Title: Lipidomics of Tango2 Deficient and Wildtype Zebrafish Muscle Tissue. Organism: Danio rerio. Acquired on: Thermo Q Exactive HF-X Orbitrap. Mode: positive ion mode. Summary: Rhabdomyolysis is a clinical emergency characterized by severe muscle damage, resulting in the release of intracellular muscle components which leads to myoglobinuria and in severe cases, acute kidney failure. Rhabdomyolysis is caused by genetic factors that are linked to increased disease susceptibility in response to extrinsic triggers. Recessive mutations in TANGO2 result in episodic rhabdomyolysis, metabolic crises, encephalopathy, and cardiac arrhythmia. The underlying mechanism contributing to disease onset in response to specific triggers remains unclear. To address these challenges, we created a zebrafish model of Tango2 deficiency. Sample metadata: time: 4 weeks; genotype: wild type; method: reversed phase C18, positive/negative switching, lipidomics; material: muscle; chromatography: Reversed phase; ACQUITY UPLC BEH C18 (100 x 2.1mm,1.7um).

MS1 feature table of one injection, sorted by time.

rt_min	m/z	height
4.82	250.1989	1.3e7
4.82	210.1853	1.2e7
4.82	408.3085	1.1e7
4.82	250.1778	9.9e6
4.82	211.1693	8.1e6
4.82	266.1727	7.4e6
4.82	362.3034	7.0e6
4.82	406.2928	5.9e6
4.82	459.2659	5.7e6
4.82	204.1935	4.4e6
4.84	874.5592	1.1e7
4.91	341.3053	1.6e7
4.91	504.3062	4.7e6
4.93	482.3246	5.5e7
4.93	552.4031	2.0e7
4.93	727.5663	1.6e7
4.93	780.6145	1.2e7
4.93	709.5560	1.1e7
4.93	337.2926	7.7e6
4.93	704.4865	4.8e6
4.96	870.5653	2.5e7
4.96	846.5654	1.9e7
4.96	431.3347	1.5e7
4.96	447.3085	9.7e6
4.96	878.5532	5.4e6
4.96	351.2896	5.1e6
4.98	425.3265	7.7e7
4.98	363.3084	1.5e7
4.98	370.3525	8.5e6
4.98	858.5652	8.5e6
4.98	333.2790	7.1e6
5.00	653.3374	1.0e7
5.07	266.1729	5.9e6
5.07	738.3433	4.6e6
5.09	250.1780	8.3e6
5.09	362.3038	6.2e6
5.09	408.3087	5.5e6
5.09	204.1937	4.7e6
5.12	234.2043	2.8e7
5.12	226.1804	9.6e6
